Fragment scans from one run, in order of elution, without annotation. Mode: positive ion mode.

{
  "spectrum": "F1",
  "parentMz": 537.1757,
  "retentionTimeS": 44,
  "mzs": [119.033, 133.050, 136.062, 137.046, 138.046, 268.102, 269.092],
  "intensities": [20, 18, 282, 999, 137, 66, 36]
}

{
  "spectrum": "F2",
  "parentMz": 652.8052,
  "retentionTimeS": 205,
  "mzs": [129.102, 147.113, 201.086, 209.086, 213.088, 226.118, 227.109, 240.139, 243.130, 244.126, 247.073, 258.148, 276.156, 313.139, 324.139, 332.121, 344.125, 355.166, 373.173, 389.240, 415.160, 516.209, 544.206, 545.210, 546.211, 585.251, 589.304, 652.807],
  "intensities": [472, 75, 63, 41, 51, 179, 42, 69, 44, 116, 55, 86, 100, 35, 45, 49, 55, 36, 53, 69, 55, 71, 127, 56, 39, 79, 43, 999]
}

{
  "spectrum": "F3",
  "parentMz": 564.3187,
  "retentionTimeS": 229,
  "mzs": [104.057, 129.102, 185.093, 201.084, 213.085, 215.139, 226.116, 240.134, 242.109, 243.135, 244.123, 253.116, 258.146, 262.140, 330.165, 409.211, 415.174, 490.310, 537.304, 538.310, 547.327, 564.323],
  "intensities": [207, 999, 247, 170, 423, 245, 318, 373, 239, 216, 245, 191, 308, 398, 306, 446, 216, 205, 180, 226, 214, 519]
}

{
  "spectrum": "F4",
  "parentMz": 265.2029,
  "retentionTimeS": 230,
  "mzs": [100.077, 105.070, 107.088, 110.097, 112.113, 119.086, 126.091, 133.100, 140.106, 157.100, 159.115, 161.131, 171.114, 173.130, 198.155, 202.155, 205.164, 206.171, 207.159, 214.167, 215.175, 235.173, 236.176, 244.179, 245.181, 253.189, 256.197, 265.203],
  "intensities": [8, 13, 7, 16, 13, 8, 18, 16, 14, 10, 14, 11, 12, 8, 90, 7, 10, 31, 52, 16, 17, 107, 9, 420, 37, 7, 32, 999]
}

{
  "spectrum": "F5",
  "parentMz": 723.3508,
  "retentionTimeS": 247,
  "mzs": [120.081, 129.103, 201.090, 226.116, 237.121, 240.134, 244.128, 265.116, 266.120, 267.137, 268.127, 294.178, 344.127, 364.188, 415.167, 536.311, 540.252, 544.204, 641.320, 657.298, 723.351],
  "intensities": [162, 999, 232, 312, 531, 632, 316, 348, 194, 270, 164, 512, 200, 333, 293, 204, 221, 424, 247, 253, 852]
}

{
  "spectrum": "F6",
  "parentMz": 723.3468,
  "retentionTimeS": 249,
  "mzs": [129.102, 130.106, 166.085, 226.118, 237.121, 240.132, 244.129, 265.110, 266.123, 294.174, 337.147, 344.135, 405.211, 544.216, 723.337],
  "intensities": [999, 162, 212, 277, 297, 244, 263, 176, 167, 451, 128, 138, 164, 262, 205]
}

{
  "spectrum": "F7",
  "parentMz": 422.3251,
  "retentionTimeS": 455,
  "mzs": [420.307, 422.325],
  "intensities": [50, 999]
}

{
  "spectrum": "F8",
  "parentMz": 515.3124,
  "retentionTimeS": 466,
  "mzs": [104.108, 146.981, 313.269, 415.218, 459.246, 459.322, 460.250],
  "intensities": [325, 259, 187, 149, 999, 90, 163]
}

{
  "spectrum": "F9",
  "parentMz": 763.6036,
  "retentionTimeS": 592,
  "mzs": [125.000, 146.984, 184.072, 185.076, 186.076, 627.567, 754.531, 759.570, 760.578, 761.589, 763.598],
  "intensities": [98, 22, 999, 89, 51, 20, 17, 190, 215, 135, 25]
}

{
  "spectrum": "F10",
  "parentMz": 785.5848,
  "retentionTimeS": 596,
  "mzs": [104.108, 124.999, 146.981, 184.072, 185.074, 186.073, 599.496, 781.552, 782.563, 783.565, 785.585],
  "intensities": [14, 47, 50, 999, 81, 11, 13, 34, 59, 53, 92]
}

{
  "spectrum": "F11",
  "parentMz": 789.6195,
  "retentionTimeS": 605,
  "mzs": [146.981, 184.072, 185.076, 186.074, 339.293, 605.544, 785.585, 786.600, 787.597, 789.614],
  "intensities": [61, 999, 135, 39, 39, 65, 111, 208, 97, 61]
}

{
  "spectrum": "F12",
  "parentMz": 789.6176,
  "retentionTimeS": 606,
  "mzs": [121.099, 124.997, 164.005, 184.072, 185.075, 186.077, 341.296, 604.535, 606.565, 649.521, 729.477, 785.585, 786.597, 787.604, 789.612],
  "intensities": [38, 39, 25, 999, 183, 60, 54, 25, 51, 70, 36, 72, 214, 126, 159]
}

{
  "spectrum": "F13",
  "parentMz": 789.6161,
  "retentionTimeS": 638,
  "mzs": [98.985, 104.107, 120.964, 125.000, 146.981, 184.073, 185.074, 186.072, 603.531, 604.536, 605.536, 649.517, 730.480, 785.585, 786.593, 787.598, 789.610],
  "intensities": [13, 12, 22, 33, 34, 999, 114, 23, 20, 21, 22, 14, 12, 49, 135, 88, 76]
}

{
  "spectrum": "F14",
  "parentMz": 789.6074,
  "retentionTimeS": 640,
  "mzs": [98.984, 124.999, 146.979, 184.070, 185.073, 186.074, 603.512, 605.545, 649.502, 730.493, 732.542, 785.576, 786.590, 787.593, 789.610],
  "intensities": [16, 31, 36, 999, 142, 27, 23, 26, 20, 19, 26, 66, 148, 202, 100]
}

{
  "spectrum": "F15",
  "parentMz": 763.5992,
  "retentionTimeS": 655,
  "mzs": [98.988, 125.000, 184.072, 185.076, 186.075, 341.299, 577.519, 627.527, 758.571, 759.573, 760.580, 761.579, 763.601],
  "intensities": [13, 14, 999, 151, 23, 14, 20, 13, 21, 252, 245, 66, 32]
}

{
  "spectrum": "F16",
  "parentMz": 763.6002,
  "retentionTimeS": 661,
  "mzs": [124.997, 184.072, 185.073, 186.077, 577.505, 627.539, 759.567, 760.573, 761.578, 763.599],
  "intensities": [36, 999, 119, 25, 16, 14, 130, 215, 107, 31]
}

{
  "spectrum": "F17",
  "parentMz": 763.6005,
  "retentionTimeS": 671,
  "mzs": [125.000, 184.072, 185.074, 186.075, 627.523, 697.530, 759.571, 760.574, 761.585, 763.611],
  "intensities": [50, 999, 171, 39, 24, 37, 220, 174, 155, 64]
}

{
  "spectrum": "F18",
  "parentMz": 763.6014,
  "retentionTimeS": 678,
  "mzs": [124.999, 184.072, 185.076, 186.076, 514.469, 577.514, 627.534, 743.536, 759.566, 760.575, 761.580, 763.602],
  "intensities": [38, 999, 142, 43, 24, 27, 23, 26, 100, 187, 126, 54]
}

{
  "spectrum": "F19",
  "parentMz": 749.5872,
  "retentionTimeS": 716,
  "mzs": [119.087, 121.109, 125.001, 184.072, 185.074, 269.223, 294.321, 361.272, 362.268, 392.293, 393.290, 484.279, 605.533, 611.535, 612.533, 745.601, 746.591, 747.580],
  "intensities": [57, 39, 73, 999, 93, 39, 79, 277, 74, 127, 56, 65, 39, 116, 70, 51, 190, 205]
}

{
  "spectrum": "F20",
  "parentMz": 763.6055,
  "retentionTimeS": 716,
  "mzs": [125.000, 184.072, 185.078, 313.270, 335.259, 577.531, 759.562, 760.574, 761.591, 763.617],
  "intensities": [80, 999, 163, 59, 68, 48, 77, 171, 150, 113]
}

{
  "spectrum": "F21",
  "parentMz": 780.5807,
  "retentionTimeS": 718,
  "mzs": [124.999, 184.071, 387.290, 388.297, 638.543, 778.540, 780.586],
  "intensities": [73, 999, 77, 31, 32, 101, 54]
}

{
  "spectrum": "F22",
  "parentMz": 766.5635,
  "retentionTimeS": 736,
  "mzs": [184.072, 185.075, 186.079, 313.272, 337.267, 338.270, 339.290, 574.491, 623.492, 762.571, 763.603, 766.559],
  "intensities": [999, 46, 49, 117, 117, 33, 63, 36, 32, 77, 103, 56]
}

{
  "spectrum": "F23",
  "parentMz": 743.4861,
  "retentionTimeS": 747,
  "mzs": [125.000, 184.072, 185.077, 195.003, 237.222, 239.232, 550.487, 734.583, 743.489],
  "intensities": [41, 999, 84, 75, 38, 41, 69, 32, 80]
}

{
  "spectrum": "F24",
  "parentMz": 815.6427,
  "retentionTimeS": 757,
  "mzs": [124.998, 146.985, 184.073, 185.077, 186.075, 339.290, 361.264, 625.518, 626.525, 630.546, 760.600, 811.612, 812.610, 813.617, 813.688],
  "intensities": [56, 51, 999, 135, 47, 59, 62, 100, 77, 49, 79, 312, 229, 139, 131]
}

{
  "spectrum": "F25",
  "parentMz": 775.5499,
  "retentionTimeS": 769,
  "mzs": [124.998, 146.981, 184.073, 185.077, 186.072, 339.289, 340.286, 771.529, 772.574, 772.630, 773.543, 773.635, 775.540],
  "intensities": [103, 84, 999, 82, 56, 209, 60, 45, 55, 62, 56, 51, 73]
}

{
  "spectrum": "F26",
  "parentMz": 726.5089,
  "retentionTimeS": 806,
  "mzs": [184.071],
  "intensities": [999]
}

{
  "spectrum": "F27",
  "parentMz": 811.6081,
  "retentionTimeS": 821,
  "mzs": [125.001, 184.073, 185.079, 627.554, 807.583, 808.598, 809.651, 811.601],
  "intensities": [52, 999, 92, 29, 54, 56, 34, 160]
}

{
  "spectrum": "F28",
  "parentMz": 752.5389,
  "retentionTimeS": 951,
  "mzs": [124.999, 146.982, 184.071, 185.075, 361.270, 390.269, 484.274, 543.495, 609.528, 610.522, 749.616, 750.541, 752.533],
  "intensities": [58, 34, 999, 26, 45, 30, 30, 28, 32, 19, 19, 124, 19]
}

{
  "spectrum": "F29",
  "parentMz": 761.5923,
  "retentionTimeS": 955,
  "mzs": [125.001, 184.074, 185.075, 186.078, 757.561, 758.564, 759.568, 761.593],
  "intensities": [21, 999, 48, 17, 59, 46, 13, 185]
}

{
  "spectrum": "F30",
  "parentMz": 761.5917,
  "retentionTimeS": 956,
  "mzs": [104.110, 125.001, 184.073, 185.075, 186.076, 757.556, 758.565, 759.573, 761.591],
  "intensities": [11, 32, 999, 64, 21, 29, 26, 12, 138]
}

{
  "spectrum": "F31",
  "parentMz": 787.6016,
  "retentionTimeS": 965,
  "mzs": [124.999, 184.072, 185.075, 186.077, 605.546, 783.571, 784.573, 785.578, 787.603],
  "intensities": [34, 999, 106, 30, 14, 211, 170, 51, 103]
}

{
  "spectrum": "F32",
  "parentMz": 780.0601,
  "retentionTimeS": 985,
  "mzs": [125.000, 184.075, 185.076],
  "intensities": [15, 999, 40]
}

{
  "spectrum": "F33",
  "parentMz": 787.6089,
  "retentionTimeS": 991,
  "mzs": [125.001, 184.074, 185.077, 186.077, 783.575, 784.583, 785.587, 787.610],
  "intensities": [28, 999, 103, 28, 131, 69, 28, 124]
}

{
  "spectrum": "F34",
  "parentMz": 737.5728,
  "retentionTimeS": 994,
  "mzs": [124.998, 166.064, 184.072, 185.075, 186.076, 361.274, 733.553, 734.567, 735.571],
  "intensities": [34, 13, 999, 146, 66, 13, 148, 268, 198]
}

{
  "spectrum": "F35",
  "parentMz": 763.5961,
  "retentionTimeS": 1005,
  "mzs": [125.000, 166.061, 184.072, 185.075, 186.075, 577.520, 706.529, 759.565, 760.580, 761.586, 763.602],
  "intensities": [41, 11, 999, 115, 30, 25, 21, 86, 301, 260, 40]
}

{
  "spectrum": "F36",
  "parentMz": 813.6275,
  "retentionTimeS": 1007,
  "mzs": [124.997, 184.072, 185.076, 186.077, 341.303, 627.539, 628.531, 809.584, 810.592, 811.589, 811.614, 811.666],
  "intensities": [39, 999, 141, 31, 31, 74, 34, 112, 165, 54, 59, 85]
}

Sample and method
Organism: Homo sapiens
Mass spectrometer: maXis
This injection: clinical group: cystic fibrosis; extract: ethyl acetate:methanol:water 2:2:1; material: lung tissue
Data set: Cystic Fibrosis Human lung tissue
